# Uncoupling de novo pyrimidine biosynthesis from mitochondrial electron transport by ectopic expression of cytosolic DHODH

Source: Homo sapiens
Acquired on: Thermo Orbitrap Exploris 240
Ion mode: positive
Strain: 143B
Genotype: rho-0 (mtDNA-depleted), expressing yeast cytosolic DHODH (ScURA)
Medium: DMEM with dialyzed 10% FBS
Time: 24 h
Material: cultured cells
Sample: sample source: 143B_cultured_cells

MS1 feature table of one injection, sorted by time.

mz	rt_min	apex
263.087	7.89	1.5e5
199.180	7.89	1.4e5
511.064	7.89	1.4e5
427.151	7.89	1.2e5
247.002	7.89	1.1e5
210.196	7.89	1.1e5
102.091	7.89	9.8e4
238.045	7.91	6.3e5
198.052	7.91	5.5e5
329.193	7.91	2.3e5
333.177	7.91	2.2e5
548.172	7.91	1.6e5
112.087	7.91	1.4e5
728.195	7.91	1.0e5
421.111	7.92	9.2e5
224.164	7.92	5.7e5
207.059	7.92	1.9e5
183.161	7.92	1.8e5
359.148	7.92	1.4e5
427.232	7.94	3.0e5
131.034	7.94	2.3e5
184.062	7.95	1.1e6
98.984	7.95	6.1e5
353.109	7.95	5.5e5
315.168	7.95	3.6e5
264.048	7.95	2.6e5
245.007	7.95	2.2e5
107.070	7.95	1.2e5
89.060	7.97	1.8e5
570.112	7.97	1.6e5
195.123	7.98	9.9e5
151.096	7.98	5.7e5
339.108	7.98	2.3e5
386.113	7.98	1.6e5
125.000	8.00	1.1e6
367.159	8.00	7.9e5
103.123	8.00	7.4e5
98.984	8.00	6.5e5
88.039	8.00	2.8e5
733.271	8.01	3.8e5
91.785	8.03	9.1e5
226.927	8.03	5.2e5
561.196	8.03	4.8e5
187.126	8.03	2.6e5
91.784	8.03	2.4e5
63.092	8.03	2.1e5
572.188	8.04	8.2e5
61.134	8.04	4.5e5
560.217	8.04	3.8e5
378.124	8.04	3.6e5
652.730	8.04	3.2e5
696.205	8.04	2.8e5
308.280	8.04	2.5e5
395.600	8.04	2.1e5
312.165	8.04	1.9e5
405.095	8.04	1.8e5
86.096	8.06	1.0e6
377.151	8.06	7.5e5
480.655	8.06	5.6e5
641.739	8.06	4.6e5
72.081	8.06	4.0e5
184.110	8.06	3.5e5
184.099	8.06	2.8e5
390.103	8.06	2.4e5
389.623	8.06	1.9e5
367.163	8.08	3.9e5
60.044	8.08	3.4e5
592.162	8.08	3.0e5
470.144	8.08	3.0e5
352.306	8.08	2.8e5
263.050	8.08	2.6e5
297.588	8.09	5.9e5
263.054	8.09	2.5e5
158.165	8.09	1.8e5
381.104	8.11	2.9e5
162.076	8.11	2.2e5
205.082	8.11	2.0e5
118.061	8.11	1.5e5
396.332	8.11	1.4e5
176.055	8.11	1.3e5
264.048	8.11	1.1e5
308.579	8.12	2.7e5
344.228	8.12	1.6e5
449.088	8.12	1.6e5
148.073	8.12	7.9e4
401.216	8.14	2.4e5
284.033	8.14	1.9e5
345.106	8.14	1.8e5
473.139	8.14	1.5e5
199.144	8.14	1.5e5
213.095	8.14	1.4e5
546.203	8.14	1.1e5
344.193	8.14	1.0e5
99.055	8.14	1.0e5
639.275	8.14	9.4e4
489.247	8.14	9.1e4
600.337	8.15	6.1e5
222.029	8.15	5.0e5
246.156	8.15	2.2e5
218.150	8.15	2.0e5
